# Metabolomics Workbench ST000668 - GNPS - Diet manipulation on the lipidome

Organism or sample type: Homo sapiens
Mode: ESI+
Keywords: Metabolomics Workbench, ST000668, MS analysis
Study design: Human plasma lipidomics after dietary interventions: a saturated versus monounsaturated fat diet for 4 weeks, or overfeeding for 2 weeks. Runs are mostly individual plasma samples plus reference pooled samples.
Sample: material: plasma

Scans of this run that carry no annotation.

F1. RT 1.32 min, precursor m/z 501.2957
<moz>494.3216 424.3395 184.0732 482.3229 59.0628 501.2955 371.1969 476.3199 482.4082 482.1974 299.2684 422.9866 407.3527 124.9987</moz>
<ab>100 62 52 50 36 24 15 8 5 4 3 3 2 2</ab>

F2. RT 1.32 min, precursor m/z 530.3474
<moz>494.3225 424.3391 482.3211 184.0728 501.2911 371.1987 476.3187 501.3922 482.2122 447.3521 464.3109 482.4050 88.1112 389.2690</moz>
<ab>100 88 52 37 35 17 13 7 7 6 6 6 3 3</ab>

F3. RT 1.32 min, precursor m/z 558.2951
<moz>558.2950 494.3224 499.2213 424.3409 482.3250 501.2943 184.0724 371.1989 530.3477 104.1078 476.3162 389.2699 502.2559 530.2814</moz>
<ab>100 25 19 17 13 9 6 4 4 3 2 1 1 1</ab>

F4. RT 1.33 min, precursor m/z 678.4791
<moz>558.2932 590.3191 678.4755 494.3213 499.2217 586.4481 531.2440 590.4252 424.3396 501.2907 482.3230 291.2343 573.3962 661.4512</moz>
<ab>100 32 27 20 19 14 12 10 10 8 6 4 4 3</ab>

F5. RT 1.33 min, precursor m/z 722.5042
<moz>558.2928 722.5053 678.4756 590.3249 499.2195 494.3224 590.4278 531.2452 424.3392 586.4513 661.4506 482.3191 291.2308 133.0863</moz>
<ab>100 47 42 31 22 17 16 13 11 10 7 6 5 4</ab>

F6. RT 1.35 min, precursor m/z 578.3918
<moz>544.3392 520.3391 184.0729 526.3290 578.3920 502.3330 124.9998 485.2520</moz>
<ab>100 45 34 9 4 3 1 1</ab>

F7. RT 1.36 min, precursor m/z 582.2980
<moz>544.3384 520.3376 582.2925 184.0727 526.3259 578.3914 523.2217 502.3322 451.1671 578.3097 561.2793 395.0951 104.1084 485.2506</moz>
<ab>100 86 38 25 9 9 7 5 3 2 1 1 1 1</ab>

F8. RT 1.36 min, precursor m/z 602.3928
<moz>544.3382 520.3364 582.2921 184.0723 523.2170 526.3251 502.3282 602.3914 578.3906 485.2573 578.4225 451.1617 544.3968 104.1071</moz>
<ab>100 53 42 15 9 8 5 5 3 2 2 2 1 1</ab>

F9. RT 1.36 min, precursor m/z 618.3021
<moz>544.3371 618.3041 520.3392 582.2956 558.2841 184.0728 526.3282 523.2188 602.3265 578.3932 502.2644 602.3893 502.3253 337.2069</moz>
<ab>100 60 48 33 10 10 9 9 6 4 4 3 3 3</ab>

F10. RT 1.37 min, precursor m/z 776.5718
<moz>776.5707 618.3056 544.3370 520.3384 582.2930 591.3563 558.2844 133.0849 523.2219 526.3262 502.2617 177.1107 602.3888 602.3310</moz>
<ab>100 57 46 21 16 13 10 7 4 4 4 3 3 3</ab>

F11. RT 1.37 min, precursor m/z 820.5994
<moz>776.5690 820.5950 618.3063 544.3366 591.3566 542.3193 520.3383 635.3805 582.2938 133.0853 558.2843 177.1109 716.2629 502.2558</moz>
<ab>100 66 25 16 13 12 9 7 7 4 4 4 2 1</ab>

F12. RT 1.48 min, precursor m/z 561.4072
<moz>561.4103 521.3417 523.3466 503.3295 184.0721 505.3367 523.2595 451.1621 543.4026 186.0763 339.2511 185.0763 337.2346 559.6108</moz>
<ab>100 31 27 2 2 2 1 1 1 1 1 1 1 1</ab>

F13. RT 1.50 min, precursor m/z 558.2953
<moz>542.3223 483.2474 518.3198 558.2952 496.3389 459.2484 499.2211 313.2722 337.2743 146.9824 523.4228 541.4399 502.3728 104.1070</moz>
<ab>100 48 28 27 15 8 5 3 3 2 2 2 1 1</ab>

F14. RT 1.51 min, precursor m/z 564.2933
<moz>542.3197 483.2461 558.2947 518.3185 496.3377 499.2185 119.0852 459.2453 547.2690 558.4510 502.3659 337.2726 523.4254 485.3484</moz>
<ab>100 48 44 28 14 10 8 8 6 5 4 4 3 3</ab>

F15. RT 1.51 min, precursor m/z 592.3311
<moz>570.3525 542.3204 558.2905 483.2425 184.0727 592.3331 518.3177 547.2679 496.3336 552.3426 119.0843 499.2202 459.2448 533.2616</moz>
<ab>100 66 33 30 29 24 19 11 11 8 7 6 6 5</ab>

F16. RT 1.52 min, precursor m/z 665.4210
<moz>644.4931 600.4664 459.2797 665.4245 415.2547 570.3548 177.1116 542.3184 133.0855 592.3391 558.2929 627.4659 221.1366 483.2509</moz>
<ab>100 35 24 11 9 5 5 4 4 2 2 2 2 1</ab>

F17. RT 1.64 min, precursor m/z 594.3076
<moz>556.4392 594.3058 568.3358 509.2617 371.2265 546.3559 534.2824 478.2579 539.4111 498.3411 475.2131 449.1971 521.4161 437.1991</moz>
<ab>100 94 79 32 22 7 7 6 5 5 4 4 4 3</ab>

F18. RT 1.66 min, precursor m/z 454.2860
<moz>239.1482 424.3582 454.2901 313.2729 407.3364 133.0869 436.2746 151.0961 177.1101 195.1261 155.0087 282.2694 62.0608 57.0704</moz>
<ab>100 67 57 39 30 20 16 6 4 4 3 3 2 2</ab>

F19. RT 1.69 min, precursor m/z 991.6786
<moz>991.6677 496.3375 518.3185 459.2462 313.2715 184.0726 599.4351 478.3240 988.4890 146.9812 544.3306 545.3382</moz>
<ab>100 18 17 14 2 1 1 1 1 1 1 1</ab>

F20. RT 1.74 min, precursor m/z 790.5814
<moz>790.5861 702.5330 591.3559 522.3535 503.3022 133.0848 177.1109 773.5589 221.1378 518.3188 504.3393 459.2777 788.0600 327.1988</moz>
<ab>100 47 11 7 6 3 3 1 1 1 1 1 1 1</ab>

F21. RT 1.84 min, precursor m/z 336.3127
<moz>151.0950 325.2080 319.2807 336.3131 89.0597 319.3024 133.0842 59.0606 325.2370 81.0738 133.0932 89.0755 89.0831 69.0706</moz>
<ab>100 42 15 14 13 8 7 4 2 2 2 2 2 1</ab>

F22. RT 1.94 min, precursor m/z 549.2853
<moz>480.3445 549.2846 339.2890 184.0732 532.2731 59.0624 119.0841 149.0232 240.0969 120.0884 181.0255 412.3886 391.2866 462.2932</moz>
<ab>100 16 15 10 9 9 5 5 4 4 3 3 3 2</ab>

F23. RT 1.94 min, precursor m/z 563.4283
<moz>563.4255 480.3430 549.2900 549.3684 339.2473 480.3073 339.2873 532.2734 184.0730 283.1848 462.2990 549.4543 518.2637 240.1013</moz>
<ab>100 97 47 28 20 19 16 13 9 8 5 3 3 3</ab>

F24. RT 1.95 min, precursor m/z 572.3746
<moz>563.4247 480.3425 572.3687 339.2491 549.2850 373.2322 372.2314 549.3666 184.0722 133.0846 555.4299 532.2708 283.1875 371.2245</moz>
<ab>100 58 50 22 22 20 14 12 12 12 7 7 6 6</ab>

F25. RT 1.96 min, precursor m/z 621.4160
<moz>619.4370 572.4606 563.4252 572.3668 594.3549 480.3419 549.2947 535.2712 372.2305 373.2304 341.1813 594.3098 184.0731 555.4369</moz>
<ab>100 23 13 10 8 6 3 3 3 2 2 2 2 2</ab>

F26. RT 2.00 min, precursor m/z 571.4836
<moz>371.2272 372.2301 133.0854 177.1114 554.4342 553.4304 89.0602 134.0889 327.2002 178.1149 283.1745 221.1375 328.2060 512.2821</moz>
<ab>100 68 27 18 14 7 7 6 5 5 5 4 2 2</ab>

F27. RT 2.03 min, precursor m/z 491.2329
<moz>482.4043 283.1746 482.3599 465.3766 435.1680 229.0018 177.1104 183.0396 165.0301 133.0853 239.1483 491.2320 379.1055 195.1217</moz>
<ab>100 56 23 20 18 8 5 3 3 3 2 2 2 1</ab>

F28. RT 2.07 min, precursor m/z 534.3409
<moz>433.1517 487.3582 531.3845 534.3392 531.2726 503.3324 377.0897 475.2684 374.3027 321.0272 478.2115 489.2130 353.1851 244.9953</moz>
<ab>100 64 51 36 20 18 14 11 7 5 5 4 4 3</ab>

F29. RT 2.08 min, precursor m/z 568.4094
<moz>531.2722 510.3537 548.3041 548.3674 263.1273 184.0729 397.2011 568.4053 119.0858 411.1804 489.2336 133.0646 307.1182 492.3426</moz>
<ab>100 52 34 16 10 9 7 6 6 4 4 3 3 2</ab>

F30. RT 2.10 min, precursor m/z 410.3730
<moz>352.3199 59.0622 335.2924 410.3738 289.2939 137.1288 195.1721 299.2686 317.2843 175.1437 133.0999 352.2273 135.1152 265.2060</moz>
<ab>100 79 61 26 9 8 6 6 6 5 4 3 3 3</ab>

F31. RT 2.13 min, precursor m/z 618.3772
<moz>618.3783 590.3317 88.1133 377.0902 489.2167 433.1547 531.2737 321.0294 506.2390 397.2027 437.1499 119.0846 263.1278 493.2126</moz>
<ab>100 66 29 7 6 6 6 3 1 1 1 1 1 1</ab>

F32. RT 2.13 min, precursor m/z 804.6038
<moz>618.3775 804.6021 590.3301 591.3558 618.4787 133.0851 489.2141 531.2756 377.0898 177.1121 433.1526</moz>
<ab>100 78 29 9 8 4 3 3 2 2 2</ab>

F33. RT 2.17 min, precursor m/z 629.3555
<moz>532.3351 473.2619 532.2765 511.3558 327.2880 511.1939 146.9811 629.3500</moz>
<ab>100 55 14 7 5 2 2 1</ab>

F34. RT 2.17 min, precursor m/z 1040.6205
<moz>510.3540 532.3349 1040.6198 473.2611 532.2759 629.5003 492.3431 511.3581 184.0725</moz>
<ab>100 16 15 8 2 2 2 1 1</ab>

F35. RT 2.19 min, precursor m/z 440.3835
<moz>422.3843 440.3862 241.1510 240.1511 133.0859 195.1220 423.3488 422.3575 134.0904 239.1443 423.3685 333.2466 422.2835 333.2723</moz>
<ab>100 58 49 47 44 39 25 23 17 15 14 12 10 9</ab>

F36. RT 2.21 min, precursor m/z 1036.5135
<moz>553.2546 531.2728 548.2974 1036.5063 510.3523 397.1999 119.0852 419.1807 547.2671 411.1794 512.2014</moz>
<ab>100 49 25 16 4 3 2 1 1 1 1</ab>

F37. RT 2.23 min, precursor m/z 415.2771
<moz>399.3072 195.1222 377.3259 331.2162 313.2036 394.3515 355.2836 415.2791 373.2627 355.2178 373.2279 355.2461 333.2488 295.1891</moz>
<ab>100 20 16 13 12 10 7 5 3 3 2 2 2 2</ab>

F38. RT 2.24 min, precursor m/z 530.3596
<moz>399.3069 331.2141 313.2043 377.3241 530.3619 195.1221 415.2814 355.2776 394.3510 373.2236 373.2614 274.2730 355.2197 355.2532</moz>
<ab>100 20 19 15 14 13 11 9 9 6 6 4 4 3</ab>

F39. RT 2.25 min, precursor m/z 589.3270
<moz>589.3253 531.2717 576.3289 59.0628 569.2286 397.2003 263.1266 119.0852 411.1769 569.4153 548.2957 307.1162 133.0648 587.4380</moz>
<ab>100 43 41 20 9 5 5 2 2 2 2 1 1 1</ab>

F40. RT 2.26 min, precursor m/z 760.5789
<moz>716.5511 672.5247 760.5757 617.4724 503.3045 459.2785 589.3248 133.0853 177.1121 576.3301 547.3294 531.2703 672.4231 552.4407</moz>
<ab>100 74 37 24 18 15 13 7 5 5 4 3 3 2</ab>

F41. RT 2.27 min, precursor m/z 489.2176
<moz>151.0960 377.0896 489.2163 433.1532 321.0279 333.3009 147.0206 350.3247 165.0314 133.0847 175.0131 241.0621 350.2455 57.0722</moz>
<ab>100 53 32 27 22 16 12 11 9 3 3 2 2 2</ab>

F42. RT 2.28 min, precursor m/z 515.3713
<moz>489.2135 377.0909 433.1528 321.0287 506.2436 515.3664 147.0202 437.1472 165.0314 506.3548 335.1773 265.1764 381.0877 279.1147</moz>
<ab>100 91 57 38 17 7 5 5 5 5 3 3 2 2</ab>

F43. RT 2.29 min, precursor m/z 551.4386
<moz>489.2143 377.0898 433.1493 515.3686 321.0267 534.2798 119.0842 506.2444 120.0886 437.1442 506.3527 493.2090 331.2137 313.2067</moz>
<ab>100 99 59 33 30 28 28 23 14 12 10 9 9 8</ab>

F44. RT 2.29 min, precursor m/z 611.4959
<moz>489.2153 551.4330 377.0928 331.2151 534.2863 433.1535 313.2039 506.2422 576.4671 594.4817 515.3684 321.0250 355.2504 558.4561</moz>
<ab>100 79 68 60 58 51 43 27 24 21 20 16 12 12</ab>

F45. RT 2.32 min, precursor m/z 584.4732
<moz>584.4730 524.3697 371.2271 184.0728 133.0854 177.1114 567.4462 89.0601 506.3576 327.2000 283.1739 221.1379 582.6036</moz>
<ab>100 38 31 13 8 4 4 2 2 1 1 1 1</ab>

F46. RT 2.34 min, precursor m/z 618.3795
<moz>615.4575 584.4717 618.3776 371.2271 88.1126 524.3732 595.4310 337.2350 577.4786 567.4486 595.4806 560.4766 580.4902 559.4771</moz>
<ab>100 69 41 12 11 7 7 4 3 3 2 2 2 2</ab>

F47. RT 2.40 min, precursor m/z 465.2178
<moz>311.2550 235.1464 331.1446 220.1219 361.2009 119.0840 251.1452 237.1613 223.1482 131.0830 225.0677 223.1599 143.0808 59.0620</moz>
<ab>100 41 22 21 15 14 7 6 6 4 3 3 2 2</ab>

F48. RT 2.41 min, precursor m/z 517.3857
<moz>311.2543 517.3823 235.1477 331.1444 220.1236 237.1462 223.1470 311.1302 465.2231 311.2817 237.1610 251.1462 465.3173 197.0714</moz>
<ab>100 74 61 52 47 23 20 17 15 12 10 10 10 8</ab>

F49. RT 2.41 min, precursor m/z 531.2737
<moz>119.0848 531.2713 517.3891 133.0653 517.3546 472.3047 397.1985 311.2530 411.1764 263.1295 235.1465 117.0727 115.0549 220.1259</moz>
<ab>100 51 26 23 15 11 10 8 8 6 6 5 5 4</ab>

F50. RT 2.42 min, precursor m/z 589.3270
<moz>540.4451 327.2011 589.3259 523.4163 59.0625 177.1116 133.0851 531.2746 283.1733 505.4203 239.1489 221.1383 531.3781</moz>
<ab>100 39 16 8 5 3 2 2 1 1 1 1 1</ab>

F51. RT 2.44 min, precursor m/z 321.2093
<moz>300.2946 321.2106 56.9677</moz>
<ab>100 52 7</ab>

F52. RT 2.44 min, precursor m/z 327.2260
<moz>327.2261 300.2893 321.2112 282.2805 137.0272</moz>
<ab>100 23 11 5 4</ab>

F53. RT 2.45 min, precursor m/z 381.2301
<moz>339.2180 327.2254 352.3152 300.2967 335.2935 321.2155 300.2876 327.0773 300.2325 283.1776 357.2340 352.1835 352.2735 379.2735</moz>
<ab>100 80 27 23 16 13 8 6 5 5 4 4 4 3</ab>

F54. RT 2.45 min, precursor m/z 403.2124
<moz>339.2210 327.2263 381.2614 403.2081 321.2108 352.3145 300.2899 357.2353 327.0839 381.2854 381.3447 343.2057 321.2347 381.2282</moz>
<ab>100 55 29 14 11 11 9 8 8 7 6 5 4 3</ab>

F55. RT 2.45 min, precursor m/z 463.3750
<moz>339.2206 327.2259 381.2647 403.2088 321.2026 352.3223 403.2249 352.3080 357.2285 399.2798 361.1954 335.2909 321.2284 381.2285</moz>
<ab>100 85 76 22 21 17 16 15 14 12 11 11 11 9</ab>

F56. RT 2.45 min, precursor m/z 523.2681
<moz>339.2203 327.2263 463.3757 381.2657 403.2136 523.2670 321.2422 300.2902 463.2726 59.0623 327.0905 399.2772 361.1941 421.2261</moz>
<ab>100 98 83 82 75 29 29 28 28 25 23 20 17 12</ab>

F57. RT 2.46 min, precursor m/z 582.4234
<moz>524.3698 545.4017 184.0717 582.4244 381.2678 506.3582 403.2123 327.2271 300.2882 577.4833 463.3731 339.2199 523.3582 546.3513</moz>
<ab>100 56 12 12 6 5 4 4 3 3 3 3 2 2</ab>

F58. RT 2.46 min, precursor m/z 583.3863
<moz>524.3696 219.1736 525.3723 545.4028 583.3845 184.0725 506.3588 403.2143 381.2682 300.2899 327.2278 577.4736 523.3610 577.3337</moz>
<ab>100 53 34 32 26 14 5 2 2 2 2 2 1 1</ab>

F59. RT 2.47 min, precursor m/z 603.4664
<moz>219.1733 524.3684 525.3734 583.3840 545.4006 339.2203 603.4591 184.0722 582.4218 507.3618 381.2678 321.2106 506.3536 163.1100</moz>
<ab>100 93 58 43 26 17 14 13 8 5 4 4 3 3</ab>

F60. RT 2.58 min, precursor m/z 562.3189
<moz>546.3519 487.2786 540.4449 341.3055 562.3256 482.3223 327.1999 146.9808 503.2555 391.3416 443.2534 523.4172 544.5974 195.1230</moz>
<ab>100 57 13 7 7 4 4 3 2 2 2 2 1 1</ab>
